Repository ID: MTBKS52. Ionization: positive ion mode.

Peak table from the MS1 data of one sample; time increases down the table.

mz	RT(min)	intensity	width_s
153.943	18.37	1.0e1	4
153.957	18.38	1.6e1	5
166.970	18.38	5.1e0	4
110.020	18.39	2.5e1	7
119.066	18.41	6.3e0	4
143.965	18.42	6.3e1	9
146.978	18.42	1.0e1	4
210.925	18.43	2.5e1	5
414.754	18.43	1.5e1	5
408.780	18.43	1.2e1	2
146.947	18.43	1.2e1	4
131.977	18.43	1.1e1	3
137.974	18.44	1.1e1	3
103.962	18.45	9.3e0	3
143.045	18.45	5.1e0	4
147.964	18.47	8.1e0	4
111.017	18.48	1.8e1	3
107.962	18.48	6.9e0	4
114.964	18.49	1.1e1	5
187.958	18.49	8.5e0	6
100.937	18.49	6.1e0	6
193.926	18.52	5.1e1	4
143.964	18.54	5.2e1	8
338.856	18.54	4.3e1	5
183.974	18.54	1.0e1	3
113.969	18.56	8.3e1	4
112.018	18.56	5.1e0	5
105.959	18.56	4.1e0	6
142.967	18.58	5.2e1	9
149.957	18.58	1.3e1	4
160.963	18.58	6.1e0	5
140.955	18.59	8.1e0	5
182.986	18.60	7.1e1	7
135.950	18.60	2.3e1	6
118.944	18.61	5.5e1	2
343.833	18.61	7.1e0	4
112.980	18.61	4.1e0	5
114.969	18.62	1.6e1	4
111.032	18.65	2.3e1	4
139.970	18.67	5.0e1	11
163.933	18.67	8.8e0	5
157.040	18.67	5.1e0	4
193.916	18.70	2.8e1	5
125.964	18.70	3.7e0	5
131.949	18.71	9.3e0	4
102.091	18.73	7.1e0	4
102.012	18.73	7.1e0	7
145.951	18.74	3.2e1	6
130.029	18.74	5.7e0	6
182.984	18.75	4.6e1	4
118.947	18.76	6.4e1	10
210.925	18.76	1.9e1	4
288.873	18.76	4.1e0	5
172.019	18.76	2.0e0	4
130.969	18.76	7.4e1	4
159.973	18.76	2.3e1	5
111.034	18.76	2.0e1	4
234.947	18.79	2.5e1	4
304.882	18.79	9.1e0	3
107.953	18.80	1.6e1	4
100.932	18.81	1.4e1	5
155.967	18.81	3.0e0	4
112.960	18.81	1.1e1	4
135.950	18.82	4.2e1	14
339.868	18.82	5.1e0	5
490.764	18.83	4.1e0	4
356.882	18.83	4.1e0	3
118.944	18.84	5.8e1	7
139.964	18.84	2.9e1	4
147.051	18.84	4.1e0	8
105.961	18.84	3.2e0	2
101.042	18.85	8.1e0	9
334.906	18.86	6.1e0	5
352.861	18.86	4.1e0	3
146.938	18.87	3.5e1	9
210.935	18.87	1.9e1	5
107.956	18.87	2.0e1	2
188.967	18.87	5.1e0	3
142.789	18.87	3.0e0	2
139.968	18.88	3.3e1	3
111.989	18.88	4.1e0	6
100.937	18.89	7.8e0	5
221.040	18.89	4.1e0	4
142.965	18.90	4.1e1	3
256.914	18.90	3.0e0	3
113.968	18.91	6.4e1	9
130.967	18.91	6.1e1	4
383.889	18.92	3.0e0	4
338.859	18.93	2.3e1	3
258.891	18.93	2.2e1	4
159.975	18.93	2.2e1	3
184.990	18.94	2.4e1	5
193.924	18.95	3.2e1	4
107.001	18.96	1.0e1	2
119.048	18.97	7.1e0	4
111.969	18.97	3.0e0	4
107.953	18.98	2.5e1	10
131.966	18.99	4.1e0	4
146.947	19.01	2.9e1	5
111.031	19.01	2.0e1	7
291.869	19.01	6.1e0	5
130.007	19.01	4.1e0	4
585.706	19.01	2.0e0	4
139.964	19.02	2.6e1	4
195.929	19.02	1.0e1	5
145.002	19.02	6.1e0	3
386.859	19.03	3.0e0	5
262.856	19.04	1.1e1	5
221.081	19.04	2.0e0	5
114.974	19.07	1.3e1	2
157.026	19.08	4.1e0	5
130.967	19.08	6.2e1	4
135.946	19.08	4.7e1	5
153.967	19.08	7.1e0	5
146.939	19.09	3.4e1	5
135.951	19.10	5.0e1	7
111.046	19.10	1.1e1	5
100.939	19.11	9.1e0	4
101.053	19.11	6.0e0	7
102.087	19.13	5.1e0	4
148.991	19.13	4.1e0	5
143.958	19.14	3.4e1	5
186.966	19.14	5.5e1	6
117.942	19.14	3.6e1	6
236.942	19.14	1.6e1	4
107.007	19.14	5.1e0	3
139.035	19.15	1.4e1	5
119.064	19.15	5.2e0	4
306.887	19.16	3.7e0	4
105.959	19.18	6.1e0	3
130.972	19.19	5.7e1	4
117.939	19.19	2.8e1	3
112.959	19.19	6.1e0	5
420.783	19.19	4.1e0	3
304.907	19.22	1.1e1	4
176.978	19.22	5.1e0	5
133.961	19.23	4.1e0	6
285.079	19.23	2.0e0	4
142.970	19.24	3.2e1	8
140.965	19.25	6.1e0	3
223.073	19.25	6.1e0	5
130.972	19.25	5.5e1	2
117.936	19.25	2.4e1	5
129.038	19.25	1.0e1	4
258.881	19.26	2.0e1	4
187.952	19.26	6.1e0	3
201.012	19.26	6.1e0	4
116.970	19.26	3.0e0	4
297.100	19.27	6.1e0	5
102.014	19.28	5.3e0	6
135.949	19.30	5.1e1	7
117.943	19.30	3.6e1	3
113.967	19.30	3.5e1	8
182.986	19.31	2.1e1	4
111.032	19.31	2.1e1	7
130.007	19.31	6.1e0	5
100.929	19.32	5.6e0	9
139.962	19.33	1.4e1	5
163.941	19.35	1.9e1	4
179.055	19.35	5.1e0	3
111.035	19.36	1.8e1	4
126.933	19.36	3.0e0	6
105.968	19.36	3.0e0	5
107.955	19.38	2.9e1	3
139.982	19.38	1.8e1	5
246.875	19.38	4.1e0	5
259.849	19.38	3.4e0	5
196.927	19.38	3.0e0	5
193.061	19.38	3.0e0	4
117.936	19.39	2.6e1	4
135.948	19.40	5.8e1	6
130.969	19.41	4.9e1	4
213.924	19.41	5.1e0	3
156.980	19.41	1.1e1	4
139.022	19.42	1.5e1	3
509.713	19.43	3.0e0	4
128.945	19.45	1.5e1	4
191.943	19.45	5.1e0	4
249.020	19.46	3.0e0	3
